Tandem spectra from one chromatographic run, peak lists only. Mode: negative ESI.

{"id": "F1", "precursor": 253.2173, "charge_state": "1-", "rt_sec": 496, "mz": [206.162,253.218], "intensity": [6.4,100.0]}

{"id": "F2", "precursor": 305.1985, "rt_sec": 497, "mz": [143.090,158.977,219.087,289.167,290.166,305.195], "intensity": [13.4,12.4,100.0,83.3,34.1,71.9]}

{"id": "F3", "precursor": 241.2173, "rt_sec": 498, "mz": [241.214,241.219], "intensity": [100.0,96.5]}

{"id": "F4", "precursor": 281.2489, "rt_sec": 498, "mz": [281.250], "intensity": [100.0]}

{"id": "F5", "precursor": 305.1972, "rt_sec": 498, "mz": [134.995,145.066,219.090,220.092,289.166,290.170,305.199], "intensity": [18.7,20.7,100.0,12.3,71.0,30.3,51.0]}

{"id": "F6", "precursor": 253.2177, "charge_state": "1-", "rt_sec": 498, "mz": [206.163,253.217], "intensity": [5.3,100.0]}

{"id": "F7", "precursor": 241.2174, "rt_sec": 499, "mz": [223.062,241.217], "intensity": [20.3,100.0]}

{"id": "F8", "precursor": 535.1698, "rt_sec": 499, "mz": [126.905,473.385,474.383], "intensity": [100.0,6.1,7.8]}

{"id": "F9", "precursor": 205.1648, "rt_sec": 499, "mz": [189.129,190.137], "intensity": [100.0,35.6]}

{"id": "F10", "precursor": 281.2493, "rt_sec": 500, "mz": [209.016,281.248], "intensity": [16.6,100.0]}

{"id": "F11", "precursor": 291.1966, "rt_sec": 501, "mz": [291.197], "intensity": [100.0]}

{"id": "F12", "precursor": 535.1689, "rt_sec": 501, "mz": [126.905,473.383], "intensity": [100.0,6.2]}

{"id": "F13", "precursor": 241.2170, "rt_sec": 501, "mz": [241.217], "intensity": [100.0]}

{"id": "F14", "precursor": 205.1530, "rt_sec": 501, "mz": [189.128,190.135], "intensity": [100.0,44.5]}

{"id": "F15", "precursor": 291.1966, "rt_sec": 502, "mz": [234.921,291.194], "intensity": [32.4,100.0]}

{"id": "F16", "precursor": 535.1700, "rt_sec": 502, "mz": [126.905,473.383], "intensity": [100.0,6.7]}

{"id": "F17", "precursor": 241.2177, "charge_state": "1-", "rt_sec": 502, "mz": [241.218], "intensity": [100.0]}

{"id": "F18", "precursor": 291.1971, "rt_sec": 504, "mz": [236.916,291.193], "intensity": [66.3,100.0]}

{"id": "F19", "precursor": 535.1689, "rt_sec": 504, "mz": [126.905,473.383], "intensity": [100.0,6.6]}

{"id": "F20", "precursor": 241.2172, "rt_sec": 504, "mz": [241.218], "intensity": [100.0]}

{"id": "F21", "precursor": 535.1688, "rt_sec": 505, "mz": [126.905,473.380,474.391], "intensity": [100.0,7.8,5.3]}

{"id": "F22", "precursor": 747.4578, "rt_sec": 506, "mz": [126.904,711.482,747.459], "intensity": [62.7,79.8,100.0]}

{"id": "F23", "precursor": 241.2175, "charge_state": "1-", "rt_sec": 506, "mz": [222.067,241.217], "intensity": [4.4,100.0]}

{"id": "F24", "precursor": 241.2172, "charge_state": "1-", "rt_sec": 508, "mz": [241.217], "intensity": [100.0]}

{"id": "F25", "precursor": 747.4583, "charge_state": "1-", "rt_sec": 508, "mz": [126.904,711.479,712.481,747.457], "intensity": [51.0,100.0,29.5,91.6]}

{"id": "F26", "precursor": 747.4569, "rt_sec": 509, "mz": [126.906,711.485,712.486,747.456], "intensity": [53.5,73.2,32.7,100.0]}

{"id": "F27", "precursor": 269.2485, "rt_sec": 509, "mz": [269.248], "intensity": [100.0]}

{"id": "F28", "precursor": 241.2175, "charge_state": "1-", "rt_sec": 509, "mz": [206.041,241.218], "intensity": [3.5,100.0]}

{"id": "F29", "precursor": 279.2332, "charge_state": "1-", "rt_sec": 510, "mz": [279.232], "intensity": [100.0]}

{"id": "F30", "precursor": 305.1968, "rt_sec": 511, "mz": [133.986,219.087,220.087,289.169,290.168,305.195], "intensity": [13.0,100.0,29.9,81.7,35.2,58.1]}

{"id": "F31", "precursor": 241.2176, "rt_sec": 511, "mz": [241.216], "intensity": [100.0]}

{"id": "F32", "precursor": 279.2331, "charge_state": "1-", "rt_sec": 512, "mz": [263.336,279.233], "intensity": [2.5,100.0]}

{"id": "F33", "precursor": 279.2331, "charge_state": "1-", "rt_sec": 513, "mz": [167.559,279.234], "intensity": [3.6,100.0]}

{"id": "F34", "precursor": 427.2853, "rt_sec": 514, "mz": [381.259,427.283], "intensity": [73.3,100.0]}

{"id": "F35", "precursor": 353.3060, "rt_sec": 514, "mz": [335.290,353.307], "intensity": [12.2,100.0]}

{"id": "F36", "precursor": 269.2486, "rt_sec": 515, "mz": [269.249], "intensity": [100.0]}

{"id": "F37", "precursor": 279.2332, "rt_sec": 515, "mz": [279.233], "intensity": [100.0]}

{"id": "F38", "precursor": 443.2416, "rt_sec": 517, "mz": [112.986,365.160], "intensity": [100.0,100.0]}

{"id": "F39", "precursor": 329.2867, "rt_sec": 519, "mz": [311.180,313.254,314.264,314.271,329.289], "intensity": [3.7,6.4,4.1,5.1,100.0]}

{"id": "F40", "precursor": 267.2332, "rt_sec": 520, "mz": [206.163,267.231], "intensity": [94.0,100.0]}

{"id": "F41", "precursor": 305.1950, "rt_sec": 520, "mz": [145.070,219.090,220.090,289.167,290.166,305.197], "intensity": [7.3,100.0,7.1,66.7,16.1,35.4]}

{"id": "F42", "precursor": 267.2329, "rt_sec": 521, "mz": [206.164,267.232], "intensity": [21.5,100.0]}

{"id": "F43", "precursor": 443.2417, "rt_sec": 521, "mz": [443.356], "intensity": [100.0]}

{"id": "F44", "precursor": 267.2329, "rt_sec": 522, "mz": [206.162,267.235], "intensity": [44.7,100.0]}

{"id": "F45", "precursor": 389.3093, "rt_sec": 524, "mz": [329.286], "intensity": [100.0]}

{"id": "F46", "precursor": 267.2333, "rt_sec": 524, "mz": [206.164,267.233], "intensity": [20.5,100.0]}

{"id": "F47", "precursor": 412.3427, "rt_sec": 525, "mz": [393.264], "intensity": [100.0]}

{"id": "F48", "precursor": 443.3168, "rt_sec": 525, "mz": [112.985,260.101,365.167,366.162,443.317], "intensity": [27.0,13.5,29.2,16.3,100.0]}

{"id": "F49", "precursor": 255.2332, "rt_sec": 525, "mz": [255.231], "intensity": [100.0]}

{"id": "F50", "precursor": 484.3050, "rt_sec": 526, "mz": [126.906,312.290], "intensity": [27.2,100.0]}

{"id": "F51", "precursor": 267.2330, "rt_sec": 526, "mz": [267.233], "intensity": [100.0]}

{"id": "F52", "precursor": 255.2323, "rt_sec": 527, "mz": [255.232], "intensity": [100.0]}

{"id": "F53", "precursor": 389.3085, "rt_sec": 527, "mz": [329.289], "intensity": [100.0]}

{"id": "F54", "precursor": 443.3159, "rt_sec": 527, "mz": [365.163,399.324,443.314], "intensity": [34.9,21.5,100.0]}

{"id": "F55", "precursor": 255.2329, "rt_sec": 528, "mz": [126.677,255.233], "intensity": [9.1,100.0]}

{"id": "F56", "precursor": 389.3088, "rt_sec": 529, "mz": [329.289,330.290], "intensity": [100.0,58.0]}

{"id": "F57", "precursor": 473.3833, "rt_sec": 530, "mz": [126.905,255.229,473.383], "intensity": [18.0,19.5,100.0]}

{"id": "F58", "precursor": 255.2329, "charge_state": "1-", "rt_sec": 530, "mz": [154.948,255.232], "intensity": [8.6,100.0]}

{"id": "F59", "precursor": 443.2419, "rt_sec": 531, "mz": [311.295,365.166], "intensity": [71.9,100.0]}

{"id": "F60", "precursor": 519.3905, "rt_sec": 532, "mz": [473.388], "intensity": [100.0]}

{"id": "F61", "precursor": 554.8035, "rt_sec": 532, "mz": [126.905,535.343], "intensity": [100.0,85.7]}

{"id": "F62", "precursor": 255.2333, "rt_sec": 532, "mz": [255.234], "intensity": [100.0]}

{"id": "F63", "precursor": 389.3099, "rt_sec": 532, "mz": [329.291], "intensity": [100.0]}

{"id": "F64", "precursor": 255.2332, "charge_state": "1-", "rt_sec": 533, "mz": [255.233], "intensity": [100.0]}

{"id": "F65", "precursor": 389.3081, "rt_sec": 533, "mz": [329.286], "intensity": [100.0]}

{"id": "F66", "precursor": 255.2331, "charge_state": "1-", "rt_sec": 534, "mz": [237.221,255.233], "intensity": [1.3,100.0]}

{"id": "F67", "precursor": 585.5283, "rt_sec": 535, "mz": [255.233,256.237], "intensity": [100.0,20.3]}

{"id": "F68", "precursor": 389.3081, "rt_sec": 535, "mz": [126.906], "intensity": [100.0]}

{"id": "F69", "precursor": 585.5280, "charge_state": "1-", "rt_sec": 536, "mz": [255.233,256.237], "intensity": [100.0,14.0]}

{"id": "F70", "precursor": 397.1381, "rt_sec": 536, "mz": [353.151], "intensity": [100.0]}

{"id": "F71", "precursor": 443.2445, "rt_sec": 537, "mz": [112.986,407.295], "intensity": [100.0,61.2]}

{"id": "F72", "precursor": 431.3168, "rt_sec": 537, "mz": [413.305], "intensity": [100.0]}

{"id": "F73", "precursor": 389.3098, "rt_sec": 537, "mz": [329.296], "intensity": [100.0]}

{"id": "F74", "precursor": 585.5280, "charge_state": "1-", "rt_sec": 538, "mz": [255.233,256.236], "intensity": [100.0,19.8]}

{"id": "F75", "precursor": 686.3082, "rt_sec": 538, "mz": [126.905,255.235,312.290,641.576,642.583], "intensity": [100.0,35.1,61.1,67.9,35.1]}

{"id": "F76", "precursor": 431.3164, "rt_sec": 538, "mz": [174.951], "intensity": [100.0]}

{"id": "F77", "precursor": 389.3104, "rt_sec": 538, "mz": [294.171,329.291], "intensity": [90.0,100.0]}

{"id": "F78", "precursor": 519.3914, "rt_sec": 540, "mz": [473.385], "intensity": [100.0]}

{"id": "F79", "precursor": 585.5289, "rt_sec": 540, "mz": [255.233,256.237], "intensity": [100.0,13.6]}

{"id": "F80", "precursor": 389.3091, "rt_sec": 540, "mz": [343.177], "intensity": [100.0]}

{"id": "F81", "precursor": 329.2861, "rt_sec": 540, "mz": [311.276,311.282,313.258,314.258,329.288], "intensity": [4.7,4.6,9.3,2.8,100.0]}

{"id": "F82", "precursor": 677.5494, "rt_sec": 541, "mz": [126.904], "intensity": [100.0]}

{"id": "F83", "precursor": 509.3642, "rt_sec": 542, "mz": [126.908,255.235], "intensity": [50.0,100.0]}

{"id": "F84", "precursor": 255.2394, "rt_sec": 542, "mz": [237.222], "intensity": [100.0]}

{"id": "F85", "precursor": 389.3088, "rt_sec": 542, "mz": [329.284], "intensity": [100.0]}

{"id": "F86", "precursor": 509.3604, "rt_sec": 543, "mz": [126.906,363.188,425.121], "intensity": [90.1,64.8,100.0]}

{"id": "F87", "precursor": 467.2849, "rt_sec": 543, "mz": [389.254,390.256,407.265,408.268,409.266], "intensity": [42.8,12.4,100.0,25.0,4.0]}

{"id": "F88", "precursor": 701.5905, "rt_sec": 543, "mz": [126.905,305.006,312.292,313.294,456.269,641.574,642.572,643.583], "intensity": [16.4,8.1,19.1,10.0,10.4,100.0,40.9,6.1]}

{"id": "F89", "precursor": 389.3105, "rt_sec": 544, "mz": [329.287], "intensity": [100.0]}

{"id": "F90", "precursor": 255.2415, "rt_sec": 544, "mz": [254.754,255.233], "intensity": [1.5,100.0]}

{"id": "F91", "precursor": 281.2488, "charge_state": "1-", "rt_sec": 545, "mz": [281.250], "intensity": [100.0]}

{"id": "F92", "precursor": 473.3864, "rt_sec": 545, "mz": [357.278,457.352,473.385], "intensity": [9.5,12.5,100.0]}

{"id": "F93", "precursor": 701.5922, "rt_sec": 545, "mz": [126.905,312.290,313.291,456.271,496.279,641.531,641.574,642.579,643.569], "intensity": [10.8,32.7,7.6,10.5,6.8,5.6,100.0,41.4,12.7]}

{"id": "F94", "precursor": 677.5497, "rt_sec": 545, "mz": [126.906], "intensity": [100.0]}

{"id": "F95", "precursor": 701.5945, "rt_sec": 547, "mz": [126.903,293.178,312.290,481.243,641.569,642.576,643.572,655.420,656.428,657.431], "intensity": [9.0,9.5,40.8,11.0,100.0,55.8,19.1,71.0,20.3,14.7]}

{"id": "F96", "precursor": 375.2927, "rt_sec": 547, "mz": [281.248], "intensity": [100.0]}

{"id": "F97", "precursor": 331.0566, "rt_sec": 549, "mz": [126.904,281.250,282.251,283.255,313.256,329.288,331.057], "intensity": [6.3,3.2,14.5,6.3,3.2,100.0,77.7]}

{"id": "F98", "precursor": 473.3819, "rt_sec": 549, "mz": [126.906,219.089,457.356,473.386], "intensity": [12.9,17.3,20.7,100.0]}

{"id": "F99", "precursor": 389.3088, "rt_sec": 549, "mz": [329.288], "intensity": [100.0]}

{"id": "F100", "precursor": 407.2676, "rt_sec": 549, "mz": [389.252,390.256,407.266], "intensity": [100.0,20.8,35.2]}

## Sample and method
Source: Asparagopsis taxiformis
Acquired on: Bruker timsTOF
This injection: sampling year: 2021; time: Summer; material: gametophyte thalli; chromatography: Reversed phase; Phenomenex Kinetex C18 (50 x 2.1mm,1.7um); month: 8
Data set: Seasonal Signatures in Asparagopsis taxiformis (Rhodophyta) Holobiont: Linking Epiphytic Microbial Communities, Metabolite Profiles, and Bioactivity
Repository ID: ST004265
